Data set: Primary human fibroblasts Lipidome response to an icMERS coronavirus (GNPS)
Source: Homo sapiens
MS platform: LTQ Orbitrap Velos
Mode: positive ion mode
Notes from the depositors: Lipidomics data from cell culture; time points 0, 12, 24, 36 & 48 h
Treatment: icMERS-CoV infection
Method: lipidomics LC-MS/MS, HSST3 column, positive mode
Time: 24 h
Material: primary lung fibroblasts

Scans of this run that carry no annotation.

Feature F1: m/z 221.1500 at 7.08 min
|m/z|rel. int.|
|-----|-----|
|99.044|2.8|
|121.065|8.4|
|135.081|6.0|
|149.060|4.6|
|149.096|7.9|
|151.076|8.1|
|163.112|5.5|
|165.055|3.8|
|165.091|8.5|
|175.112|5.6|
|177.091|10.7|
|179.070|4.3|
|179.107|4.1|
|193.086|69.9|
|203.107|24.7|
|203.143|4.7|
|221.154|100.0|

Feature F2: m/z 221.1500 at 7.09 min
|m/z|rel. int.|
|-----|-----|
|99.042|4.3|
|135.050|4.6|
|149.136|9.3|
|151.106|5.7|
|161.130|7.3|
|163.124|13.1|
|165.073|14.3|
|175.134|10.4|
|177.122|15.5|
|179.159|9.6|
|193.084|28.8|
|203.109|100.0|

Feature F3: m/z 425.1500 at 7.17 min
|m/z|rel. int.|
|-----|-----|
|210.125|13.2|
|267.175|11.0|
|289.058|56.1|
|295.155|10.6|
|309.176|12.8|
|323.173|16.4|
|337.247|14.7|
|351.280|23.3|
|365.224|31.7|
|367.279|16.0|
|378.314|12.7|
|379.356|35.9|
|380.292|10.6|
|389.234|10.8|
|393.230|27.5|
|406.396|21.8|
|407.250|100.0|
|408.334|20.4|

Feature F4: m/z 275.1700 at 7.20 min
|m/z|rel. int.|
|-----|-----|
|149.060|10.5|
|153.075|6.1|
|179.160|6.0|
|189.114|5.5|
|203.168|4.2|
|205.214|5.5|
|215.182|19.0|
|217.106|14.7|
|219.122|77.7|
|229.176|12.9|
|231.209|6.5|
|233.141|8.9|
|239.170|7.5|
|243.164|5.9|
|247.162|30.4|
|257.175|67.9|
|258.160|9.0|
|275.174|100.0|

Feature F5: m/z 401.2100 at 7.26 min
|m/z|rel. int.|
|-----|-----|
|128.999|4.3|
|183.146|4.0|
|201.113|84.9|
|265.108|6.5|
|311.140|24.3|
|329.160|100.0|
|383.209|26.3|
|384.198|4.4|

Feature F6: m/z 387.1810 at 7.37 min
|m/z|rel. int.|
|-----|-----|
|105.066|100.0|
|119.004|6.0|
|127.007|18.8|
|145.013|5.6|
|233.051|6.7|
|245.062|5.3|
|263.052|22.9|
|265.092|15.0|
|281.111|67.1|
|369.194|5.8|

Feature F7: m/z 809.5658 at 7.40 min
|m/z|rel. int.|
|-----|-----|
|376.327|23.7|
|434.259|100.0|
|459.377|23.3|
|508.452|19.4|
|525.204|20.6|
|565.351|15.9|
|575.610|22.5|
|614.246|20.7|
|623.467|20.7|
|652.668|17.6|
|721.585|29.0|
|724.062|20.6|
|726.103|18.4|
|734.551|25.9|
|735.499|21.7|
|749.434|30.1|
|777.734|19.7|
|791.539|53.3|

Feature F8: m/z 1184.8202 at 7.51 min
|m/z|rel. int.|
|-----|-----|
|400.156|35.2|
|456.936|15.8|
|517.150|22.5|
|534.323|28.2|
|575.426|26.4|
|800.275|46.8|
|879.051|41.9|
|902.678|41.5|
|1014.074|15.0|
|1020.275|17.4|
|1058.245|16.1|
|1071.100|39.1|
|1075.461|25.5|
|1091.105|24.0|
|1097.759|40.6|
|1108.902|24.3|
|1166.949|100.0|
|1173.219|29.7|

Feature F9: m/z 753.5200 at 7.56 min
|m/z|rel. int.|
|-----|-----|
|193.230|4.1|
|246.300|5.1|
|277.223|6.1|
|376.260|61.5|
|377.263|100.0|
|378.266|72.0|
|466.940|4.5|
|497.557|4.5|
|538.386|4.8|
|599.452|5.5|
|726.305|4.8|
|745.481|4.7|
|747.966|4.6|

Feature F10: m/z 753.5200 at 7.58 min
|m/z|rel. int.|
|-----|-----|
|376.245|56.7|
|377.257|100.0|
|378.245|61.3|

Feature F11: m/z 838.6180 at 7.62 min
|m/z|rel. int.|
|-----|-----|
|554.450|4.7|
|606.383|6.4|
|631.591|6.7|
|653.713|100.0|
|708.755|6.1|
|740.596|4.9|
|750.065|4.2|
|751.498|5.1|
|757.667|10.9|
|803.286|5.2|
|809.341|5.3|
|820.650|15.9|
|821.647|8.2|

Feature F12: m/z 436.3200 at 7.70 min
|m/z|rel. int.|
|-----|-----|
|376.296|26.9|
|377.298|100.0|
|378.354|10.6|
|418.326|4.0|
|419.257|16.2|

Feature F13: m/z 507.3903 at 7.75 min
|m/z|rel. int.|
|-----|-----|
|130.085|7.3|
|132.056|100.0|
|376.279|39.7|
|377.308|6.1|
|395.303|11.2|
|447.337|6.9|
|449.146|9.8|
|475.365|8.8|
|489.285|25.3|
|490.308|9.7|

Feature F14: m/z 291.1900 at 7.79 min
|m/z|rel. int.|
|-----|-----|
|123.033|6.9|
|149.057|10.1|
|163.137|9.5|
|203.163|7.5|
|207.143|7.6|
|209.097|73.5|
|218.125|8.9|
|221.255|8.1|
|227.170|8.1|
|231.174|16.1|
|233.256|13.1|
|245.167|16.8|
|249.040|9.4|
|255.140|12.0|
|263.245|9.3|
|272.232|6.6|
|273.187|100.0|
|274.175|41.4|

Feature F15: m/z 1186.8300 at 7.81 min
|m/z|rel. int.|
|-----|-----|
|274.941|7.3|
|303.868|9.6|
|359.182|6.5|
|419.851|7.0|
|460.060|10.9|
|483.773|5.7|
|555.476|8.1|
|864.826|8.5|
|906.498|6.0|
|1035.979|7.1|
|1096.968|6.1|
|1099.924|19.3|
|1125.230|100.0|
|1129.760|7.8|
|1152.669|5.6|
|1159.509|12.3|
|1168.628|12.7|
|1169.473|6.2|

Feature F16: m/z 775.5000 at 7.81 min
|m/z|rel. int.|
|-----|-----|
|398.242|56.4|
|399.245|100.0|
|400.248|55.3|

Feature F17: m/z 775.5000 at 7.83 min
|m/z|rel. int.|
|-----|-----|
|398.300|59.2|
|399.298|100.0|
|400.266|59.8|

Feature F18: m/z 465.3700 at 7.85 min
|m/z|rel. int.|
|-----|-----|
|238.241|4.3|
|265.234|4.9|
|293.203|4.8|
|352.405|9.3|
|353.406|4.3|
|376.338|58.4|
|377.345|100.0|
|378.390|97.4|
|405.218|16.8|
|407.218|13.2|
|409.306|4.6|
|420.468|7.2|
|421.312|4.1|
|433.358|12.5|
|447.390|34.1|
|448.432|6.3|

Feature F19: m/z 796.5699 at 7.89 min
|m/z|rel. int.|
|-----|-----|
|583.570|21.0|
|610.496|20.6|
|613.504|19.8|
|637.319|35.5|
|646.255|19.5|
|662.526|22.9|
|707.541|21.5|
|734.910|20.4|
|736.309|26.6|
|738.427|43.4|
|752.910|51.8|
|753.623|22.7|
|760.248|19.7|
|764.786|41.7|
|765.630|21.8|
|778.746|100.0|
|779.686|29.2|
|788.073|34.7|

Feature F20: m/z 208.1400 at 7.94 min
|m/z|rel. int.|
|-----|-----|
|123.045|5.7|
|123.080|7.1|
|124.088|6.0|
|125.071|100.0|
|135.080|7.7|
|149.059|5.2|
|149.096|19.2|
|150.100|13.9|
|151.075|18.6|
|152.079|12.1|
|161.096|8.0|
|162.099|8.2|
|163.112|5.5|
|164.116|6.3|
|165.092|9.1|
|166.095|9.8|
|190.134|9.1|
|191.118|11.2|

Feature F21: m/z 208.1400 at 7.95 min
|m/z|rel. int.|
|-----|-----|
|114.105|4.9|
|121.056|4.2|
|122.036|4.6|
|124.144|10.2|
|135.180|5.9|
|139.957|10.1|
|149.104|5.3|
|152.129|10.1|
|163.196|7.7|
|164.210|7.1|
|166.191|9.3|
|180.177|100.0|
|189.239|12.3|
|190.193|73.7|
|191.189|12.3|
|193.007|7.6|

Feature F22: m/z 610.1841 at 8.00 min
|m/z|rel. int.|
|-----|-----|
|149.045|21.8|
|167.056|7.1|
|221.084|31.2|
|239.095|21.1|
|266.999|4.9|
|281.051|16.2|
|285.010|44.8|
|299.062|28.6|
|344.977|7.7|
|355.070|100.0|
|400.985|13.9|
|415.037|10.1|
|418.996|10.3|

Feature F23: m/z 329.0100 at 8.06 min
|m/z|rel. int.|
|-----|-----|
|98.984|100.0|
|174.992|28.0|
|176.989|13.9|
|252.997|4.4|

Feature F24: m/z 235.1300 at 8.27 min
|m/z|rel. int.|
|-----|-----|
|95.049|6.3|
|113.060|8.8|
|123.081|5.1|
|135.081|9.2|
|149.060|17.5|
|149.096|4.7|
|151.076|11.6|
|163.112|4.9|
|165.091|5.1|
|175.112|4.5|
|179.071|36.0|
|179.107|4.1|
|189.091|4.7|
|189.128|28.8|
|217.123|100.0|
|217.161|4.0|
|235.133|93.3|

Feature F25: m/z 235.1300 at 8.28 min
|m/z|rel. int.|
|-----|-----|
|179.082|21.2|
|189.108|11.2|
|217.110|100.0|

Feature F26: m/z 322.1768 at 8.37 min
|m/z|rel. int.|
|-----|-----|
|219.194|7.0|
|238.233|15.6|
|248.237|26.5|
|250.240|22.3|
|261.271|6.6|
|263.247|9.3|
|264.199|9.7|
|266.219|39.2|
|276.102|9.0|
|277.288|8.4|
|279.230|10.1|
|285.204|9.6|
|290.266|73.3|
|291.227|7.6|
|292.348|12.2|
|303.365|23.4|
|304.239|100.0|
|305.263|18.6|

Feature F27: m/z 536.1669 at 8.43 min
|m/z|rel. int.|
|-----|-----|
|149.045|50.2|
|167.056|15.5|
|221.084|10.2|
|223.064|10.5|
|239.095|6.2|
|281.051|55.4|
|299.062|100.0|
|326.966|4.3|
|341.018|7.2|
|344.977|19.8|
|359.029|16.4|
|415.037|41.7|

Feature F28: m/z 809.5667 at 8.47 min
|m/z|rel. int.|
|-----|-----|
|455.045|23.7|
|507.354|23.4|
|547.087|23.5|
|624.703|75.2|
|677.788|20.3|
|679.656|26.6|
|691.579|26.9|
|715.605|30.5|
|722.628|39.7|
|725.175|60.4|
|749.627|44.1|
|750.699|21.8|
|752.433|22.4|
|773.505|20.5|
|777.725|36.9|
|779.815|33.7|
|791.690|100.0|
|792.597|32.9|

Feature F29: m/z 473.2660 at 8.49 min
|m/z|rel. int.|
|-----|-----|
|102.065|43.7|
|103.108|13.6|
|184.232|14.8|
|221.133|15.7|
|253.122|31.6|
|265.135|31.7|
|283.198|21.8|
|357.262|13.5|
|399.369|17.0|
|413.275|36.4|
|415.267|32.7|
|425.342|56.8|
|426.382|13.7|
|427.296|22.2|
|441.370|56.8|
|454.497|19.9|
|455.420|100.0|
|456.417|41.7|

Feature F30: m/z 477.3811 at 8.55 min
|m/z|rel. int.|
|-----|-----|
|102.110|100.0|
|209.102|44.8|
|348.411|4.4|
|364.332|49.7|
|365.321|18.8|
|376.299|23.1|
|377.278|4.9|
|390.333|14.3|
|403.378|4.6|
|417.314|4.5|
|419.353|8.2|
|445.229|5.1|
|459.421|25.2|
|460.334|13.3|
